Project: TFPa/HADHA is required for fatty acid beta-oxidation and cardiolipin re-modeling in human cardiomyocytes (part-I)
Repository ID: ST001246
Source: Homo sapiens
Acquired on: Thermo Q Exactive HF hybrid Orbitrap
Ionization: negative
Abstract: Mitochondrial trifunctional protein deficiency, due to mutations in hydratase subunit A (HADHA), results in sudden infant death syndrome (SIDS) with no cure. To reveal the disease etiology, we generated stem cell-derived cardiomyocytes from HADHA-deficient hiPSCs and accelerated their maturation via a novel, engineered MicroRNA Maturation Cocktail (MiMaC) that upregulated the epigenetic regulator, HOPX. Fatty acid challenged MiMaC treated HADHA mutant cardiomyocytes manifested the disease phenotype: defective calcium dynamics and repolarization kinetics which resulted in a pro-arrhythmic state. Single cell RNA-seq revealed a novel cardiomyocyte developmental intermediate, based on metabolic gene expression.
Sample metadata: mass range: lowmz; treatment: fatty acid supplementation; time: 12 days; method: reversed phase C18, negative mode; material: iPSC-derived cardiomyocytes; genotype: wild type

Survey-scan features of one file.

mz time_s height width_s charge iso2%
1043.3383 201 5.2e5 2 1 -
139.0059 201 2.5e5 12 - -
741.4729 201 1.6e5 2 - -
672.4161 201 1.2e5 3 - -
209.0040 201 1.2e5 3 - -
212.0213 202 5.2e5 8 - -
116.9273 203 8.5e5 3 - -
115.9195 203 8.0e5 3 - -
114.9351 203 2.6e5 18 - -
211.2298 203 1.9e5 3 - -
791.4882 204 7.9e5 3 1 10
101.9325 205 5.0e5 7 - -
116.9712 205 2.3e5 6 - -
767.4882 205 7.5e5 5 1 -
222.9364 205 1.3e5 6 - -
461.3639 206 2.4e5 2 - -
117.9275 206 1.5e5 16 - -
212.0173 206 7.7e5 10 - -
212.1339 206 6.6e5 9 1 -
369.2409 206 5.4e5 17 - -
212.1273 206 4.2e5 5 - -
212.0207 207 6.2e5 3 - -
694.4676 207 4.1e5 2 - -
144.0192 207 1.3e5 5 - -
215.8967 207 1.4e5 15 - -
742.4762 207 1.2e5 3 - -
409.3691 208 3.1e5 4 1 -
208.3505 208 1.5e5 8 - -
431.3379 208 1.4e5 3 - -
297.2799 208 2.0e5 3 - -
741.4728 209 2.9e5 5 - -
211.2273 209 2.0e5 2 - -
246.9811 209 1.5e5 10 - -
361.3115 209 1.4e5 3 - -
243.9531 210 2.6e5 12 - -
116.9712 210 2.0e5 8 - -
841.5042 210 1.5e5 2 1 -
717.4728 210 1.4e5 3 - -
401.3273 210 5.9e5 3 1 -
119.9458 210 4.2e5 14 - -
